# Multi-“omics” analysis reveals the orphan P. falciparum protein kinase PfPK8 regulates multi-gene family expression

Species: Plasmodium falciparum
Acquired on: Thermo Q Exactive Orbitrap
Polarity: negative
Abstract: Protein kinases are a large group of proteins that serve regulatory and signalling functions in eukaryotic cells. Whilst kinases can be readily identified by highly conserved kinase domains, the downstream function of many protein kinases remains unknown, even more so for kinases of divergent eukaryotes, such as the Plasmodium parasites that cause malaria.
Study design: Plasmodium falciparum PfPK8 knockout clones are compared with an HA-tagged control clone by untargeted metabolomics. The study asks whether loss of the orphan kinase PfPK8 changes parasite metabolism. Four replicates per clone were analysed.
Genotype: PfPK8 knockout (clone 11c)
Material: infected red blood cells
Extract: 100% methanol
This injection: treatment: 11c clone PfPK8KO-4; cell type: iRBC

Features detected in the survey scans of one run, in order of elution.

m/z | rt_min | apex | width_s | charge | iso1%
311.130 | 4.79 | 2.0e5 | 5 | - | -
343.662 | 4.79 | 1.9e5 | 5 | - | -
761.357 | 4.79 | 1.9e5 | 5 | - | -
114.069 | 4.79 | 1.8e5 | 5 | - | -
254.103 | 4.79 | 1.5e5 | 5 | - | -
127.076 | 4.79 | 1.4e5 | 6 | - | -
149.089 | 4.79 | 1.3e5 | 5 | - | -
330.203 | 4.79 | 1.3e5 | 5 | - | -
288.382 | 4.79 | 1.2e5 | 6 | - | -
344.035 | 4.79 | 1.2e5 | 6 | - | -
467.324 | 4.79 | 1.2e5 | 7 | - | -
169.051 | 4.79 | 1.2e5 | 5 | - | -
299.149 | 4.79 | 1.1e5 | 3 | - | -
259.118 | 4.79 | 1.1e5 | 8 | - | -
723.503 | 4.79 | 1.0e5 | 6 | - | -
426.235 | 4.79 | 1.0e5 | 6 | - | -
213.077 | 4.79 | 1.0e5 | 10 | - | -
240.088 | 4.79 | 1.0e5 | 5 | - | -
227.092 | 4.79 | 9.9e4 | 8 | - | -
669.336 | 4.79 | 9.8e4 | 4 | - | -
335.159 | 4.79 | 9.5e4 | 5 | - | -
584.236 | 4.79 | 9.3e4 | 5 | - | -
273.134 | 4.79 | 8.9e4 | 6 | - | -
169.087 | 4.79 | 8.7e4 | 9 | - | -
431.251 | 4.81 | 4.5e5 | 6 | 1 | 18
597.386 | 4.81 | 4.1e5 | 6 | 1 | 51
143.071 | 4.81 | 4.1e5 | 8 | - | -
241.156 | 4.81 | 3.8e5 | 7 | - | -
438.236 | 4.81 | 3.7e5 | 6 | - | -
187.061 | 4.81 | 3.4e5 | 6 | - | -
145.051 | 4.81 | 3.4e5 | 10 | - | -
688.331 | 4.81 | 3.3e5 | 7 | 1 | 51
536.236 | 4.81 | 3.2e5 | 5 | - | -
229.156 | 4.81 | 3.2e5 | 7 | - | -
1096.474 | 4.81 | 3.2e5 | 5 | 1 | 41
272.161 | 4.81 | 2.8e5 | 6 | - | -
525.235 | 4.81 | 2.8e5 | 5 | 1 | 36
440.251 | 4.81 | 2.7e5 | 7 | - | -
286.177 | 4.81 | 2.5e5 | 6 | - | -
241.144 | 4.81 | 2.4e5 | 5 | - | -
424.221 | 4.81 | 2.4e5 | 6 | - | -
599.305 | 4.81 | 2.4e5 | 7 | 1 | 35
366.214 | 4.81 | 2.4e5 | 5 | - | -
264.117 | 4.81 | 2.3e5 | 5 | - | -
238.072 | 4.81 | 2.3e5 | 6 | - | -
407.280 | 4.81 | 2.2e5 | 7 | - | -
271.154 | 4.81 | 2.0e5 | 6 | - | -
357.203 | 4.81 | 1.9e5 | 7 | - | -
665.326 | 4.81 | 1.9e5 | 7 | - | -
763.365 | 4.81 | 1.9e5 | 6 | - | -
157.051 | 4.81 | 1.9e5 | 8 | - | -
257.139 | 4.81 | 1.8e5 | 6 | - | -
892.405 | 4.81 | 1.8e5 | 8 | - | -
575.291 | 4.81 | 1.7e5 | 5 | - | -
470.226 | 4.81 | 1.7e5 | 4 | - | -
716.303 | 4.81 | 1.6e5 | 6 | - | -
107.061 | 4.81 | 1.6e5 | 5 | - | -
217.108 | 4.81 | 1.6e5 | 7 | - | -
334.151 | 4.81 | 1.6e5 | 3 | - | -
585.289 | 4.81 | 1.6e5 | 6 | - | -
577.770 | 4.81 | 1.5e5 | 5 | 2 | 49
623.268 | 4.81 | 1.5e5 | 6 | - | -
299.186 | 4.81 | 1.5e5 | 6 | - | -
343.199 | 4.81 | 1.4e5 | 4 | - | -
230.139 | 4.81 | 1.4e5 | 7 | - | -
171.066 | 4.81 | 1.4e5 | 10 | - | -
170.082 | 4.81 | 1.4e5 | 18 | - | -
306.077 | 4.81 | 1.4e5 | 7 | - | -
189.077 | 4.81 | 1.4e5 | 4 | - | -
484.303 | 4.81 | 1.3e5 | 5 | - | -
726.370 | 4.81 | 1.2e5 | 4 | - | -
283.290 | 4.81 | 1.1e5 | 12 | - | -
245.103 | 4.81 | 1.0e5 | 6 | - | -
501.665 | 4.81 | 1.0e5 | 4 | - | -
155.035 | 4.81 | 9.5e4 | 6 | - | -
464.304 | 4.81 | 9.5e4 | 4 | - | -
386.230 | 4.81 | 9.4e4 | 3 | - | -
666.339 | 4.81 | 9.2e4 | 4 | - | -
470.284 | 4.81 | 8.5e4 | 7 | - | -
488.273 | 4.81 | 7.9e4 | 6 | - | -
141.056 | 4.81 | 6.5e4 | 6 | - | -
428.184 | 4.81 | 4.8e4 | 5 | - | -
369.250 | 4.82 | 3.5e5 | 10 | - | -
445.699 | 4.82 | 3.3e5 | 8 | 1 | 20
228.124 | 4.82 | 1.6e5 | 7 | - | -
152.072 | 4.82 | 1.3e5 | 9 | - | -
143.035 | 4.82 | 1.3e5 | 19 | - | -
113.024 | 4.82 | 1.2e5 | 10 | - | -
131.071 | 4.82 | 1.1e5 | 7 | - | -
509.746 | 4.82 | 1.1e5 | 7 | - | -
469.278 | 4.82 | 1.0e5 | 8 | - | -
186.114 | 4.82 | 9.5e4 | 5 | - | -
701.510 | 4.82 | 8.2e4 | 10 | - | -
199.061 | 4.82 | 5.7e4 | 8 | - | -
87.045 | 4.84 | 1.8e5 | 11 | - | -
227.140 | 4.84 | 1.4e5 | 16 | - | -
215.140 | 4.84 | 1.1e5 | 6 | - | -
564.315 | 4.84 | 9.3e4 | 5 | - | -
369.189 | 4.84 | 7.3e4 | 8 | - | -
178.097 | 4.84 | 7.0e4 | 7 | - | -
94.291 | 4.84 | 6.4e4 | 17 | - | -
258.154 | 4.85 | 1.1e5 | 14 | - | -
491.308 | 4.85 | 6.7e4 | 7 | - | -
161.046 | 4.85 | 6.4e4 | 7 | - | -
743.485 | 4.85 | 6.0e4 | 10 | - | -
724.501 | 4.85 | 5.1e4 | 17 | - | -
226.164 | 4.87 | 1.6e5 | 25 | - | -
112.996 | 4.87 | 9.6e4 | 7 | - | -
85.029 | 4.87 | 8.9e4 | 29 | - | -
279.124 | 4.87 | 5.2e4 | 8 | - | -
190.054 | 4.89 | 2.1e5 | 17 | - | -
173.045 | 4.89 | 1.0e5 | 34 | - | -
283.297 | 4.89 | 9.5e4 | 7 | - | -
105.038 | 4.89 | 7.3e4 | 15 | - | -
336.327 | 4.89 | 4.9e4 | 7 | - | -
90.953 | 4.90 | 5.5e4 | 10 | - | -
201.124 | 4.92 | 2.6e5 | 18 | - | -
758.571 | 4.92 | 7.0e4 | 13 | - | -
359.125 | 4.92 | 6.1e4 | 10 | - | -
401.183 | 4.93 | 7.4e4 | 8 | - | -
405.227 | 4.93 | 6.1e4 | 8 | - | -
833.580 | 4.95 | 5.0e4 | 6 | - | -
412.220 | 4.96 | 2.3e5 | 17 | 1 | 25
871.588 | 4.96 | 8.3e4 | 60 | - | -
722.513 | 4.96 | 7.2e4 | 10 | - | -
522.269 | 4.96 | 6.1e4 | 10 | - | -
221.093 | 4.96 | 4.8e4 | 12 | - | -
231.135 | 4.98 | 1.0e5 | 10 | - | -
838.556 | 4.98 | 5.1e4 | 8 | - | -
169.098 | 5.00 | 2.2e5 | 75 | - | -
661.505 | 5.00 | 7.2e4 | 59 | - | -
101.024 | 5.00 | 6.3e4 | 6 | - | -
87.045 | 5.01 | 1.4e5 | 16 | - | -
205.606 | 5.01 | 8.3e4 | 13 | - | -
635.490 | 5.01 | 6.6e4 | 11 | - | -
727.520 | 5.01 | 4.7e4 | 17 | - | -
790.545 | 5.03 | 2.3e5 | 155 | - | -
91.288 | 5.03 | 1.1e5 | 93 | - | -
1012.767 | 5.03 | 6.7e4 | 7 | - | -
144.975 | 5.03 | 5.2e4 | 7 | - | -
285.222 | 5.03 | 5.1e4 | 18 | - | -
288.156 | 5.04 | 7.2e4 | 8 | - | -
149.082 | 5.04 | 5.5e4 | 14 | - | -
308.125 | 5.07 | 3.2e5 | 17 | 1 | 15
778.569 | 5.09 | 1.0e5 | 27 | - | -
147.030 | 5.09 | 6.1e4 | 20 | - | -
158.082 | 5.09 | 5.7e4 | 23 | - | -
112.978 | 5.10 | 1.7e5 | 21 | - | -
208.096 | 5.10 | 8.0e4 | 7 | - | -
841.544 | 5.10 | 5.8e4 | 17 | - | -
90.953 | 5.10 | 5.6e4 | 19 | - | -
820.409 | 5.10 | 5.5e4 | 12 | - | -
255.270 | 5.10 | 5.1e4 | 15 | - | -
267.146 | 5.12 | 1.6e5 | 24 | - | -
112.994 | 5.12 | 1.6e5 | 11 | - | -
112.979 | 5.12 | 1.3e5 | 13 | - | -
99.009 | 5.12 | 8.8e4 | 35 | - | -
120.045 | 5.12 | 4.8e4 | 6 | - | -
453.211 | 5.12 | 4.7e4 | 11 | - | -
165.019 | 5.13 | 1.7e5 | 40 | - | -
357.089 | 5.15 | 7.9e4 | 21 | - | -
372.189 | 5.15 | 5.8e4 | 12 | - | -
828.574 | 5.15 | 4.8e4 | 7 | - | -
164.035 | 5.17 | 3.0e5 | 73 | - | -
243.135 | 5.17 | 1.1e5 | 34 | - | -
700.492 | 5.17 | 9.0e4 | 20 | - | -
1009.747 | 5.17 | 5.3e4 | 7 | - | -
267.233 | 5.17 | 5.2e4 | 15 | - | -
872.598 | 5.21 | 7.8e4 | 20 | - | -
832.602 | 5.21 | 7.4e4 | 13 | - | -
94.292 | 5.21 | 6.6e4 | 137 | - | -
94.068 | 5.21 | 4.8e4 | 10 | - | -
417.199 | 5.23 | 2.7e5 | 26 | 1 | 20
830.595 | 5.23 | 7.9e4 | 6 | - | -
255.197 | 5.23 | 6.5e4 | 25 | - | -
686.476 | 5.23 | 5.0e4 | 15 | - | -
1013.777 | 5.24 | 6.6e4 | 8 | - | -
283.305 | 5.24 | 5.5e4 | 12 | - | -
281.265 | 5.24 | 5.2e4 | 10 | - | -
341.183 | 5.27 | 2.2e5 | 39 | 1 | 20
112.999 | 5.27 | 4.8e4 | 8 | - | -
373.172 | 5.29 | 8.1e4 | 41 | - | -
896.602 | 5.29 | 6.8e4 | 51 | - | -
800.547 | 5.29 | 5.0e4 | 17 | - | -
112.993 | 5.31 | 1.6e5 | 10 | - | -
130.051 | 5.34 | 5.1e4 | 5 | - | -
986.751 | 5.37 | 5.0e4 | 14 | - | -
90.953 | 5.38 | 5.0e4 | 5 | - | -
131.035 | 5.40 | 7.8e4 | 48 | - | -
91.022 | 5.44 | 1.2e5 | 13 | - | -
729.526 | 5.44 | 7.4e4 | 9 | - | -
281.265 | 5.46 | 6.2e4 | 43 | - | -
779.568 | 5.46 | 5.2e4 | 5 | - | -
305.249 | 5.46 | 4.9e4 | 7 | - | -
138.056 | 5.51 | 1.5e5 | 23 | - | -
103.040 | 5.52 | 5.1e4 | 5 | - | -
112.977 | 5.54 | 2.0e5 | 8 | - | -
255.269 | 5.54 | 7.0e4 | 23 | - | -
820.409 | 5.54 | 5.5e4 | 25 | - | -
90.953 | 5.54 | 5.4e4 | 15 | - | -
